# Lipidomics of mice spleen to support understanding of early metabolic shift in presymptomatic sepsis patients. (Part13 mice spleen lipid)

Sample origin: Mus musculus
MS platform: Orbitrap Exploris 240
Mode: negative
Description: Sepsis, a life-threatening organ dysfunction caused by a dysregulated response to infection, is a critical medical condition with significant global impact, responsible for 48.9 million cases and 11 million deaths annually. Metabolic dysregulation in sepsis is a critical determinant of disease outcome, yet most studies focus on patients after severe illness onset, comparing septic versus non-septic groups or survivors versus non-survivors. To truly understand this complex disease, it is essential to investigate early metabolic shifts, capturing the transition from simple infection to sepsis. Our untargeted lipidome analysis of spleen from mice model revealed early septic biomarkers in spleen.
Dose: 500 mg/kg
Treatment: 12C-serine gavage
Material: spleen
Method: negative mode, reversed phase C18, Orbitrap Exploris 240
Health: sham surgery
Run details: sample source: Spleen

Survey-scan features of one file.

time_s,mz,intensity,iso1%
326,1007.148,4.4e5,83
326,842.127,3.3e5,71
326,1028.049,3.3e5,90
326,803.105,2.9e5,79
326,956.151,2.7e5,87
326,929.132,2.2e5,82
326,785.180,2.0e5,66
326,874.050,1.5e5,54
326,894.156,9.0e5,81
326,812.042,7.5e5,69
326,1020.019,2.6e5,56
326,931.130,2.6e5,53
326,818.030,2.1e5,38
326,748.513,1.8e5,52
326,845.076,1.8e5,58
326,820.072,1.6e5,64
326,1018.020,1.6e5,93
326,846.154,1.1e5,74
326,837.045,1.1e5,32
331,871.549,1.1e5,54
332,847.548,1.2e5,-
332,832.513,3.5e5,49
332,987.476,1.7e5,53
332,893.086,1.4e5,-
332,886.058,1.1e5,-
333,925.506,2.3e5,60
334,779.115,7.0e5,73
334,806.135,6.3e5,71
334,798.529,4.0e5,49
334,789.144,2.2e5,53
334,876.038,1.7e5,66
334,928.014,1.4e5,78
334,815.139,1.3e5,62
334,257.819,2.2e5,-
334,892.082,1.8e5,-
334,894.082,1.7e5,64
334,901.037,1.3e5,79
334,902.114,1.2e5,86
334,831.112,1.1e5,-
335,833.035,1.1e5,63
338,204.974,1.2e5,-
340,1020.018,2.5e5,74
340,1018.020,2.0e5,70
341,1028.049,5.3e5,87
341,1009.130,5.0e5,75
342,894.155,7.0e5,-
342,1007.148,4.1e5,81
342,1038.077,2.7e5,84
342,956.153,2.2e5,78
342,897.152,2.1e5,46
342,931.131,1.4e5,72
342,930.132,1.2e5,-
342,875.563,4.2e5,-
343,951.522,1.6e5,58
343,492.109,1.7e5,-
344,221.842,5.3e5,-
344,833.517,2.9e5,45
345,760.491,3.6e5,54
345,221.025,3.1e5,8
345,789.144,2.5e5,66
345,878.032,2.4e5,70
345,502.138,1.9e5,38
345,876.566,1.5e5,-
345,494.106,1.4e5,-
345,870.001,1.2e5,-
345,779.115,1.2e5,72
345,874.560,8.2e5,-
345,210.950,5.6e5,-
345,743.139,5.5e5,68
345,829.115,5.5e5,71
345,838.011,4.3e5,58
345,857.131,3.9e5,74
345,810.507,2.9e5,57
345,821.533,2.8e5,48
345,797.533,2.6e5,-
345,263.889,1.8e5,-
345,892.531,1.2e5,51
346,219.845,7.8e5,-
346,774.528,6.9e5,44
346,848.040,4.3e5,64
346,493.242,2.5e5,-
346,858.069,1.2e5,40
346,558.189,1.1e5,35
347,863.163,3.0e5,76
347,299.002,2.6e5,-
347,817.157,2.0e5,71
347,952.051,1.8e5,86
347,979.130,1.3e5,91
347,944.019,1.6e5,60
347,942.023,1.2e5,79
349,299.866,1.1e5,-
350,303.939,1.6e5,-
351,1009.127,8.0e5,85
351,1007.148,5.9e5,78
351,803.105,5.9e5,79
351,1038.078,4.1e5,87
351,956.151,2.9e5,88
351,929.132,2.6e5,86
351,1020.018,5.1e5,73
351,1018.020,3.7e5,93
352,733.549,3.0e5,38
353,778.044,8.7e5,62
353,782.040,3.9e5,44
353,770.013,3.5e5,46
353,768.016,2.3e5,73
353,792.065,1.1e5,36
353,900.575,1.1e5,52
354,788.073,5.6e5,63
354,798.101,1.3e5,53
355,859.533,3.8e5,50
356,808.513,3.9e5,54
357,940.161,1.5e5,90
357,939.161,1.4e5,-
358,207.837,5.0e5,-
358,758.497,4.4e5,48
358,909.549,2.0e5,52
358,873.564,1.8e5,-
358,892.086,1.7e5,81
358,305.936,1.3e5,-
358,905.112,1.3e5,51
358,769.502,1.1e5,39
359,806.135,8.9e5,60
359,888.061,6.9e5,74
359,341.049,2.9e5,-
359,831.112,2.1e5,59
359,239.949,1.8e5,-
359,802.122,1.8e5,65
359,891.011,1.7e5,63
359,928.016,1.6e5,58
359,873.159,1.5e5,-
359,905.979,1.5e5,67
359,815.140,1.4e5,78
359,867.009,1.3e5,-
359,914.010,1.2e5,92
359,866.008,1.2e5,-
359,868.531,2.0e5,46
359,876.040,1.8e5,83
361,930.501,1.2e5,45
363,256.955,4.9e5,-
363,215.868,3.9e5,-
363,217.866,2.7e5,-
363,229.921,2.3e5,-
363,209.834,1.8e5,-
363,231.918,1.6e5,-
363,221.889,1.3e5,-
363,504.135,1.3e5,-
363,313.968,1.1e5,-
364,225.897,1.8e5,-
364,954.124,1.5e5,91
364,878.122,1.4e5,78
364,207.976,1.2e5,-
364,271.921,1.2e5,-
365,846.011,3.1e5,58
365,817.151,2.4e5,65
365,346.018,1.7e5,-
366,746.169,8.4e5,67
366,828.562,3.2e5,43
366,874.099,3.0e5,82
366,844.014,2.4e5,56
366,229.874,1.9e5,-
366,883.533,1.5e5,-
366,773.204,1.1e5,-
366,684.173,1.3e5,-
366,829.114,1.3e5,-
367,824.547,8.6e5,41
367,719.148,8.2e5,63
367,918.546,5.3e5,57
367,980.516,2.7e5,70
367,784.513,2.0e5,34
368,613.131,8.1e5,45
368,840.530,2.2e5,-
368,1036.088,2.0e5,-
368,1016.165,2.0e5,-
368,967.165,1.2e5,-
368,593.122,7.2e5,-
368,1018.085,5.3e5,-
368,999.161,3.4e5,45
368,990.207,3.3e5,-
368,998.161,2.9e5,-
368,1027.115,2.9e5,94
368,683.172,2.8e5,-
368,1020.082,2.6e5,-
368,964.111,2.5e5,-
368,992.188,2.4e5,-
368,919.183,2.0e5,-
368,1034.090,1.7e5,99
368,299.044,1.5e5,-
369,203.087,9.1e5,-
369,1016.085,6.7e5,-
369,946.203,6.0e5,-
369,201.071,2.4e5,-
369,990.108,1.9e5,-
369,950.114,1.7e5,-
369,897.152,1.7e5,-
370,989.209,2.7e5,-
370,921.105,2.6e5,-
370,859.533,2.2e5,-
370,1044.119,1.6e5,-
370,962.131,1.6e5,-
370,965.185,1.4e5,-
